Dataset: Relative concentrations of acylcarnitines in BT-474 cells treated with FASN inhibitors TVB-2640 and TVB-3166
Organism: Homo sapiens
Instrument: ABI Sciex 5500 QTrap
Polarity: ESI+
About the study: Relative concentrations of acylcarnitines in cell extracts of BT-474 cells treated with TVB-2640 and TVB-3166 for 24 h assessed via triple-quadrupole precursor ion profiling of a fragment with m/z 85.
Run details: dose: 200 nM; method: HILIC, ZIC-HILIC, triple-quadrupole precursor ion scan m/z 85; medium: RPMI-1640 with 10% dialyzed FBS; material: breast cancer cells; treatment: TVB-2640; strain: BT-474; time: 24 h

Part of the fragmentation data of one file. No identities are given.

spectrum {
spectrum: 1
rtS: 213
M/Z       I
===================
193.07    829
203.74    198
204.13    999
204.56    217
205.14    85
209.83    160
210.02    160
210.32    132
210.98    245
211.28    236
217.92    207
218.11    273
218.32    405
218.93    75
226.04    254
259.86    75
260.14    75
260.35    104
}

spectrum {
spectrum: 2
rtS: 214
M/Z       I
===================
192.92    999
193.20    888
193.90    99
195.02    111
204.15    715
204.96    99
210.01    148
210.18    173
210.91    197
211.20    222
211.46    111
217.95    333
218.09    333
218.33    321
260.14    160
260.31    160
261.90    123
355.20    123
}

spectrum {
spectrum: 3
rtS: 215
M/Z       I
===================
189.00    64
189.26    117
192.86    606
193.14    765
193.94    85
194.15    64
203.92    819
204.13    999
204.45    383
210.00    117
210.29    117
210.94    244
211.19    181
211.37    170
217.99    234
218.23    213
259.87    138
260.26    96
}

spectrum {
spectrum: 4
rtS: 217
M/Z       I
===================
189.10    162
192.87    512
193.18    524
194.95    100
203.97    912
204.24    999
205.13    87
209.94    75
210.18    75
210.84    187
211.07    412
211.28    212
217.84    100
218.13    162
218.47    137
259.93    125
260.20    187
294.00    87
}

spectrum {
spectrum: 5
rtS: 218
M/Z       I
===================
188.90    92
192.82    306
193.11    612
194.00    102
203.92    775
204.10    999
204.33    989
210.03    92
210.21    102
210.91    224
211.09    275
211.30    153
218.13    92
218.44    92
259.94    102
260.06    122
261.90    122
262.24    153
}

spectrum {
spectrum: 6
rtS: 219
M/Z       I
===================
192.81    250
192.99    250
193.20    215
194.05    52
204.01    655
204.29    999
205.10    103
209.90    60
210.23    60
210.93    215
211.14    121
213.20    60
220.23    60
228.00    129
259.95    77
260.20    69
262.17    60
276.10    77
}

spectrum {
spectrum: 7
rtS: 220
M/Z       I
===================
187.90    64
192.96    226
193.20    242
203.81    701
204.07    999
204.30    942
205.10    105
205.36    72
209.83    97
210.10    105
210.26    72
210.86    81
211.21    153
218.00    56
219.30    56
259.89    56
260.22    81
262.05    105
}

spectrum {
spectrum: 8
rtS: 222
M/Z       I
===================
192.85    192
193.18    221
193.87    48
195.20    48
203.84    797
204.06    999
204.32    941
205.03    115
205.22    106
210.98    163
211.21    96
217.85    48
217.92    77
259.95    58
260.37    58
262.29    96
355.30    67
366.30    58
}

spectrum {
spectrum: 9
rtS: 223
M/Z       I
===================
192.90    170
193.10    96
193.31    74
204.18    999
204.69    89
205.05    67
205.40    52
210.79    44
210.98    67
211.22    96
218.00    74
229.80    44
261.95    74
262.11    96
262.29    89
}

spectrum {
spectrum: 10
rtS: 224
M/Z       I
===================
192.90    116
193.13    163
195.00    46
204.08    999
204.38    921
204.84    54
205.05    101
205.11    132
210.90    101
211.15    62
262.01    77
276.13    93
294.46    54
312.24    85
}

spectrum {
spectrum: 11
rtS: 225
M/Z       I
===================
191.10    60
192.75    48
192.95    132
193.21    72
204.12    999
205.04    66
205.33    78
211.23    96
214.20    48
261.96    60
262.30    42
}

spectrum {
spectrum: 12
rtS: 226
M/Z       I
===================
192.84    58
193.03    58
193.27    58
204.16    999
204.84    49
205.02    78
261.80    44
262.03    97
262.20    97
262.36    49
294.10    44
}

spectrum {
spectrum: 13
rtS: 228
M/Z       I
===================
192.89    87
193.20    82
203.98    980
204.27    999
204.82    49
205.01    63
205.20    58
205.50    359
262.11    63
262.36    63
}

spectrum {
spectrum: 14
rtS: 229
M/Z       I
===================
192.92    73
193.33    54
203.96    869
204.27    999
204.98    54
205.40    73
262.04    54
262.33    57
}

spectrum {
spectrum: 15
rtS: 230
M/Z       I
===================
193.11    64
204.12    999
204.83    51
205.09    68
205.34    64
262.19    120
}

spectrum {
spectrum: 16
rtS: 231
M/Z       I
===================
192.85    47
193.20    68
204.12    999
204.82    47
205.00    50
205.20    79
262.24    90
}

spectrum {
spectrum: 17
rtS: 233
M/Z       I
===================
193.14    43
203.91    769
204.10    898
204.30    999
204.98    92
205.24    56
262.03    88
262.29    82
}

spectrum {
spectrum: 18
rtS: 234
M/Z       I
===================
203.91    746
204.23    999
204.66    219
261.91    40
262.20    89
262.39    52
}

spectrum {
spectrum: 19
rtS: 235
M/Z       I
===================
204.12    999
204.99    71
205.28    55
261.98    41
262.29    71
}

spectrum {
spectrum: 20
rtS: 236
M/Z       I
===================
204.02    999
204.32    890
204.80    45
205.10    85
205.26    48
}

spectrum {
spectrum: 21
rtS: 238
M/Z       I
===================
204.17    999
204.97    55
205.19    60
205.36    49
}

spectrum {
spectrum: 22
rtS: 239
M/Z       I
===================
204.03    966
204.32    999
204.95    66
205.21    77
205.40    50
}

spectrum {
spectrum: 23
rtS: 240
M/Z       I
===================
204.16    999
204.94    63
205.15    59
205.39    53
262.13    46
}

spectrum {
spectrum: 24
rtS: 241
M/Z       I
===================
204.03    999
204.32    898
205.05    55
205.11    62
}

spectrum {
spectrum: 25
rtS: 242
M/Z       I
===================
203.97    925
204.24    999
204.86    49
205.16    53
205.39    54
}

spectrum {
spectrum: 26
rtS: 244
M/Z       I
===================
204.13    999
205.17    73
}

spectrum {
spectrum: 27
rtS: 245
M/Z       I
===================
204.14    999
204.87    53
205.20    73
}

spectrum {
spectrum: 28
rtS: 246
M/Z       I
===================
204.18    999
205.04    76
205.35    56
}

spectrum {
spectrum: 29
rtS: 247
M/Z       I
===================
204.15    999
205.14    85
}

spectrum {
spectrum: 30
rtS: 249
M/Z       I
===================
203.97    991
204.24    999
205.04    72
205.33    46
}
